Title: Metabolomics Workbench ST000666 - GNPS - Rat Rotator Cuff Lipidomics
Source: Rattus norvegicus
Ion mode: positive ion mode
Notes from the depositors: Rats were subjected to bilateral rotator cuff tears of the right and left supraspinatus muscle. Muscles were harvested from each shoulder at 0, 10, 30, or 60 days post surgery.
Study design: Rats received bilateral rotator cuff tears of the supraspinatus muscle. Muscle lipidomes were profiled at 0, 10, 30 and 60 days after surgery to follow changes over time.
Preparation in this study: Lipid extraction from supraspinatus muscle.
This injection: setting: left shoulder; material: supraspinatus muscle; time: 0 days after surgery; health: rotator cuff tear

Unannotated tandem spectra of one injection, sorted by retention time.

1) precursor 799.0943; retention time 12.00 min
[217.0176,57]|[393.0356,3]|[411.0465,100]|[587.0549,12]|[604.0314,1]|[605.0739,36]|[781.0823,5]|[799.1007,18]

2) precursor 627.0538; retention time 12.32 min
[217.0172,15]|[238.9995,100]|[366.8835,1]|[393.0351,39]|[411.0444,1]|[433.0269,74]|[450.9778,5]|[540.8894,1]|[609.0448,46]|[627.0527,20]

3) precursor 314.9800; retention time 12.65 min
[59.0640,25]|[149.0215,25]|[149.0601,22]|[172.8640,17]|[184.9766,26]|[212.9042,28]|[212.9549,22]|[214.9111,19]|[217.0214,15]|[230.9185,17]|[232.9908,71]|[242.1886,36]|[254.9744,39]|[255.0020,95]|[255.0935,17]|[256.1302,15]|[256.9623,15]|[273.0150,22]|[273.9741,13]|[274.9704,100]|[286.8907,16]|[297.1825,18]

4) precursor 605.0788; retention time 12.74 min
[217.0175,100]|[344.9502,1]|[354.9782,2]|[393.0360,1]|[411.0463,88]|[429.0444,5]|[436.9806,2]|[518.9808,2]|[587.0516,8]

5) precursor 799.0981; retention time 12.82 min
[217.0181,54]|[393.0362,3]|[411.0471,100]|[587.0577,8]|[605.0743,35]|[781.0835,3]|[799.1036,17]

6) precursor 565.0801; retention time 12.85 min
[195.0359,24]|[268.9500,3]|[295.0016,1]|[310.9966,5]|[329.0075,14]|[353.0441,3]|[371.0547,100]|[565.0829,7]

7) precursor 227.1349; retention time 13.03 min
[58.0723,17]|[59.0636,100]|[84.0800,9]|[126.0895,4]|[142.0848,19]|[142.9333,47]|[143.0436,34]|[144.1350,4]|[144.1566,25]|[145.0543,4]|[163.0607,20]|[167.0439,4]|[168.1005,62]|[169.0966,29]|[185.0902,50]|[185.1230,39]|[185.1664,17]|[186.0783,4]|[199.1438,4]|[209.1548,18]|[211.1212,21]

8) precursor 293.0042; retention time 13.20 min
[99.0927,4]|[146.8728,100]|[148.8884,77]|[164.8868,4]|[166.8986,9]|[167.0514,3]|[168.1169,4]|[192.1101,8]|[193.0232,6]|[209.1247,4]|[210.1635,5]|[214.9570,3]|[232.9802,39]|[235.0748,6]|[237.1089,4]|[250.9937,68]|[251.1900,4]|[269.0047,98]|[274.9726,4]|[283.0192,3]|[287.0141,14]|[293.0046,10]

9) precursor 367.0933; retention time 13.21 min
[59.0632,93]|[146.8731,13]|[148.8894,6]|[182.0546,2]|[226.9584,3]|[237.1100,4]|[250.9958,11]|[251.1441,2]|[266.1592,3]|[269.0045,44]|[287.0141,5]|[293.0792,3]|[293.1173,3]|[293.1572,4]|[293.1828,4]|[293.2032,3]|[293.2318,5]|[309.0402,100]|[311.0124,10]|[340.0800,6]|[353.0566,3]|[367.0942,60]

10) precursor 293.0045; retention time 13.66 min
[58.0703,3]|[146.8730,87]|[148.8886,65]|[149.0256,4]|[156.9926,6]|[166.9002,10]|[172.9440,6]|[217.0181,100]|[217.1029,5]|[226.9243,3]|[232.9829,48]|[234.9628,14]|[235.1793,7]|[237.1098,3]|[250.9939,48]|[252.0084,3]|[252.9681,9]|[256.9616,9]|[269.0029,65]|[274.9736,5]|[287.0161,9]|[293.0045,12]

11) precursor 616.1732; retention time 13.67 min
[195.0352,100]|[329.0117,4]|[371.0536,24]|[389.0664,8]|[557.1544,4]|[616.1779,20]

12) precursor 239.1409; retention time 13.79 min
[84.0822,3]|[98.9754,2]|[105.0342,1]|[116.9672,2]|[127.0496,2]|[136.9296,2]|[152.0693,4]|[154.0855,6]|[155.0454,11]|[155.0889,3]|[157.0270,8]|[163.0743,11]|[169.0974,4]|[170.0807,9]|[175.0370,3]|[180.9780,4]|[197.0407,5]|[197.0922,28]|[197.1372,5]|[198.0541,2]|[212.9346,1]|[239.1402,100]

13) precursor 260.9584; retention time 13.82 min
[98.9751,100]|[99.9799,18]|[140.0001,26]|[141.0064,33]|[158.9958,39]|[159.0337,49]|[159.9977,32]|[160.0340,50]|[177.0065,22]|[177.0422,50]|[178.0112,24]|[178.0480,39]|[194.9490,22]|[200.9704,36]|[201.0648,26]|[218.9812,20]|[219.0494,17]|[219.0705,17]|[220.0939,22]|[236.9564,17]|[236.9908,47]|[260.9568,56]

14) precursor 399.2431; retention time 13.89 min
[59.0642,5]|[180.9778,3]|[199.0721,22]|[206.8954,2]|[214.9561,2]|[232.9657,3]|[252.9096,4]|[256.9633,27]|[270.9181,4]|[272.9549,4]|[274.9740,42]|[288.8979,2]|[290.9200,4]|[292.8988,2]|[292.9863,14]|[296.9478,3]|[299.1619,36]|[330.9336,2]|[338.9669,100]|[354.9031,2]|[356.9790,10]|[372.9254,6]
